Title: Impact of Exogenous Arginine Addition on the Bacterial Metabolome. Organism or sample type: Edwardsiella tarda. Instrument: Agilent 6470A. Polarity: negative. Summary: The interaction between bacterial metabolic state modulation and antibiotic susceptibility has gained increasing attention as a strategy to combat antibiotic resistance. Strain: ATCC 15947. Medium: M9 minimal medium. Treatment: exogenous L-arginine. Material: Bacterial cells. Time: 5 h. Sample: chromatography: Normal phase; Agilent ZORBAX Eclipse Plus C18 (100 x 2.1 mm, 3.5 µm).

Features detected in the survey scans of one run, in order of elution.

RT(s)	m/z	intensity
445	465.289	4.8e5
445	115.897	4.3e5
445	494.288	1.8e6
447	531.270	1.3e6
447	294.953	7.6e5
447	145.922	4.8e5
447	115.942	4.2e5
447	464.202	2.7e6
447	215.164	2.0e6
447	199.169	9.6e5
447	532.190	8.9e5
447	283.153	8.1e5
447	328.763	6.2e5
447	330.761	5.4e5
447	600.178	5.4e5
448	520.910	3.6e6
448	588.897	2.1e6
448	267.196	9.5e5
448	650.868	5.7e5
448	295.264	3.8e5
448	442.893	8.0e5
449	300.254	1.8e6
449	368.241	6.1e5
450	113.006	9.4e5
451	427.210	7.4e5
451	724.873	5.5e5
452	190.928	3.1e6
452	173.925	2.5e6
452	132.866	1.7e6
452	394.890	1.4e6
452	326.903	1.4e6
452	134.864	1.2e6
452	258.916	9.8e5
452	146.937	9.0e5
452	136.862	5.6e5
452	159.946	5.3e5
452	462.878	4.6e5
453	311.223	6.3e5
453	446.905	2.2e6
453	463.246	6.9e5
453	478.257	4.5e5
454	508.267	1.4e6
454	337.199	1.4e6
456	450.271	2.2e6
456	284.223	1.8e6
456	710.177	6.0e5
456	584.283	5.0e5
456	536.217	4.7e5
456	642.189	1.3e6
456	574.201	1.0e6
456	620.207	8.5e5
456	121.058	4.6e5
456	183.174	4.3e5
456	404.265	4.1e5
456	269.154	4.0e5
458	465.262	1.9e6
458	532.190	1.6e6
458	600.178	8.3e5
458	199.170	8.2e5
458	496.140	4.4e5
458	668.166	3.9e5
460	440.241	2.6e6
460	508.229	4.3e5
461	300.254	1.4e6
461	368.241	4.4e5
461	115.924	4.1e5
462	256.191	1.7e6
462	453.262	4.7e5
462	324.179	4.0e5
463	626.194	2.5e6
463	522.156	1.4e6
463	694.182	1.1e6
463	480.189	9.8e5
463	105.558	8.8e5
463	762.170	6.4e5
463	552.190	4.0e5
463	548.177	3.8e5
463	427.209	9.1e5
465	115.896	4.4e5
466	584.283	9.3e5
468	165.040	1.9e6
468	582.880	1.1e6
468	149.008	4.8e5
468	479.241	5.5e5
469	339.215	9.3e5
470	271.228	2.8e6
470	301.157	4.2e5
471	521.213	9.3e5
471	410.231	1.1e6
472	435.176	5.1e5
472	199.169	4.8e5
473	293.179	4.2e5
473	616.165	4.0e5
473	562.149	4.0e5
474	105.558	2.0e6
474	522.156	2.0e6
474	694.181	1.8e6
474	480.189	1.7e6
474	105.560	9.8e5
474	845.471	7.9e5
474	552.189	7.4e5
474	867.453	7.1e5
474	548.177	6.0e5
474	423.251	5.5e5
474	620.177	4.6e5
474	576.164	4.6e5
474	105.808	4.0e5
474	762.169	9.2e5
474	830.157	5.3e5
474	196.037	5.3e5
474	436.245	4.5e5
474	574.171	3.8e5
475	534.244	3.4e6
475	602.232	9.6e5
475	118.929	4.4e5
475	670.221	3.9e5
475	411.334	3.8e5
479	276.160	1.2e6
479	379.189	1.2e6
480	158.977	2.3e6
481	385.127	9.3e5
481	478.257	4.1e5
481	397.138	3.2e6
481	453.115	7.1e5
481	521.102	4.9e5
481	435.176	4.7e5
482	411.215	5.7e5
483	410.231	2.0e6
483	521.213	1.1e6
487	436.246	2.1e6
487	654.288	4.7e5
488	565.239	4.8e5
489	297.152	2.8e6
489	401.122	6.1e5
489	469.109	4.3e5
489	226.965	1.4e6
489	379.189	1.1e6
493	529.179	1.1e6
493	415.128	8.5e5
493	496.268	7.3e5
493	597.167	5.3e5
494	271.227	7.0e5
495	265.131	9.6e5
495	747.412	4.0e5
495	485.265	6.9e5
496	495.242	5.1e5
496	900.160	4.3e5
496	512.790	2.1e6
496	764.185	1.6e6
496	578.179	1.4e6
496	550.192	9.5e5
496	618.179	6.8e5
496	347.171	6.8e5
496	130.970	4.5e5
496	520.299	4.1e5
497	482.205	3.3e6
497	939.472	2.9e6
497	482.251	2.5e6
497	106.312	2.3e6
497	554.204	1.9e6
497	311.201	1.8e6
497	425.283	1.6e6
497	1007.459	1.5e6
497	421.660	1.0e6
497	509.222	9.2e5
497	1274.755	8.5e5
497	1296.738	7.9e5
497	1318.721	5.7e5
497	492.436	5.6e5
497	564.164	4.7e5
497	224.805	4.6e5
497	106.316	3.9e5
498	117.927	3.3e6
498	214.048	2.4e6
498	123.058	9.6e5
498	832.172	9.5e5
498	106.315	7.0e5
498	115.922	6.8e5
498	423.674	6.5e5
498	696.197	3.5e6
498	426.875	3.1e6
498	421.643	3.1e6
498	243.196	2.7e6
498	438.262	1.8e6
498	196.037	8.8e5
498	690.180	8.2e5
498	1075.445	6.8e5
498	537.294	6.0e5
498	508.199	5.5e5
498	115.942	5.4e5
498	472.256	4.5e5
498	522.177	4.4e5
498	123.061	4.2e5
498	558.212	4.1e5
498	758.168	4.1e5
498	818.460	3.8e5
498	622.191	1.4e6
498	519.797	9.5e5
498	448.245	7.3e5
498	115.897	4.4e5
498	130.916	4.1e5
498	552.190	4.0e5
499	512.288	3.4e6
499	311.184	1.1e6
499	504.235	5.4e5
499	606.215	3.9e5
500	654.287	5.9e5
501	112.989	8.3e5
501	505.218	8.0e5
502	543.319	9.4e5
502	544.266	4.3e5
502	680.303	3.8e5
503	529.179	8.7e5
503	597.167	5.1e5
503	112.980	4.3e5
503	178.962	9.4e5
503	556.289	5.6e5
504	117.927	3.3e6
504	129.974	1.7e6
504	226.965	1.5e6
504	317.950	7.5e5
504	112.963	6.8e5
504	157.010	4.5e5
505	559.314	4.7e5
506	496.267	1.5e6
506	481.268	5.7e5
506	112.990	5.1e5
506	607.184	1.1e6
507	112.963	4.0e5
507	696.197	2.2e6
507	554.273	1.9e6
507	764.185	1.4e6
507	579.268	1.3e6
507	522.283	1.1e6
507	622.191	7.2e5
507	576.185	5.8e5
507	832.172	5.5e5
507	900.160	5.0e5
507	618.180	4.3e5
507	690.180	3.8e5
508	482.204	3.1e6
508	554.204	1.4e6
508	130.946	7.7e5
508	115.896	5.1e5
508	939.472	2.5e6
508	1007.459	1.3e6
508	578.179	1.1e6
508	123.058	7.1e5
508	130.915	5.2e5
509	106.315	1.1e6
509	1296.739	9.8e5
509	564.256	8.9e5
509	224.806	7.2e5
509	109.242	6.0e5
509	1075.447	4.9e5
509	489.272	4.2e5
509	106.312	3.5e6
509	196.037	3.1e6
509	1274.758	1.7e6
509	140.010	7.0e5
509	106.316	6.2e5
509	596.282	5.6e5
509	106.563	5.0e5
509	508.199	4.2e5
510	482.251	2.6e6
510	1025.586	2.5e6
510	1300.772	2.1e6
510	509.222	1.6e6
510	425.083	1.5e6
510	1322.754	9.9e5
510	422.638	8.8e5
510	427.885	8.5e5
510	522.177	6.8e5
510	880.495	5.8e5
510	214.048	2.5e6
510	1039.602	7.0e5
510	1348.767	5.9e5
510	649.276	5.6e5
510	466.256	5.5e5
510	1344.733	5.4e5
510	224.810	5.1e5
510	112.998	4.2e5
511	438.262	3.1e6
511	112.816	2.6e6
511	1326.786	1.0e6
511	458.248	7.9e5
511	498.283	7.8e5
511	112.819	7.7e5
511	548.193	4.6e5
511	113.067	4.6e5
511	399.008	4.0e5
511	479.240	3.0e6
511	453.135	2.9e6
511	447.417	2.9e6
511	508.220	2.0e6
511	965.487	1.7e6
511	580.221	1.0e6
511	535.240	1.0e6
511	906.513	8.4e5
511	468.272	8.2e5
511	991.504	7.9e5
511	1033.475	7.3e5
511	100.171	4.3e5
512	508.267	3.3e6
512	722.213	1.5e6
512	113.810	1.1e6
512	538.277	7.9e5
512	524.299	7.1e5
512	563.309	6.6e5
512	113.813	5.4e5
513	223.027	7.6e5
513	648.208	7.3e5
513	239.059	6.9e5
513	604.196	6.7e5
513	129.562	5.2e5
513	115.923	5.2e5
513	576.208	4.9e5
513	636.256	4.5e5
513	449.043	7.1e5
513	510.217	6.6e5
513	790.200	6.5e5
513	494.289	6.1e5
513	451.039	4.4e5
513	523.228	3.1e6
513	591.215	6.1e5
514	543.320	1.6e6
514	455.429	4.0e5
514	544.265	7.8e5
514	680.303	6.8e5
515	569.336	8.2e5
515	233.158	5.7e5
515	520.301	4.3e5
515	146.996	4.0e5
515	271.227	3.8e5
516	467.240	4.3e5
516	299.258	6.3e5
516	496.267	5.4e5
516	267.157	4.6e5
517	158.977	2.2e6
517	378.918	2.1e6
517	559.315	7.5e5
517	306.919	6.6e5
517	582.305	6.2e5
517	362.940	5.8e5
517	385.938	4.2e5
517	145.922	3.9e5
517	190.927	3.9e5
518	310.930	2.1e6
518	226.965	1.7e6
518	198.931	1.6e6
518	535.278	1.6e6
518	160.975	1.3e6
518	294.953	7.0e5
518	238.931	5.7e5
518	374.906	4.6e5
519	522.283	1.7e6
519	178.962	9.3e5
519	113.006	6.6e5
519	157.010	5.3e5
519	112.963	4.2e5
519	452.241	1.1e6
519	449.192	6.9e5
519	114.989	5.5e5
519	585.330	4.7e5
519	507.283	4.6e5
520	112.565	3.5e6
520	607.184	1.6e6
520	152.995	1.4e6
521	539.274	5.5e5
521	644.195	4.3e5
522	554.272	3.6e6
522	722.213	2.0e6
522	580.221	1.2e6
522	790.201	9.2e5
522	226.994	4.1e5
522	580.291	2.1e6
522	129.562	7.5e5
522	115.896	7.0e5
522	588.243	6.6e5
523	579.267	2.9e6
523	508.219	2.7e6
523	196.037	2.5e6
523	991.502	2.4e6
523	521.271	9.9e5
523	115.922	9.3e5
523	832.474	8.4e5
523	224.810	7.1e5
523	130.915	6.8e5
523	576.208	5.1e5
523	875.516	5.0e5
523	584.227	4.7e5
523	140.010	4.3e5
523	535.240	2.0e6
523	605.285	1.5e6
523	214.048	1.1e6
523	1059.491	1.0e6
523	565.288	6.6e5
523	518.461	4.6e5
523	475.261	4.5e5
523	1352.803	2.8e6
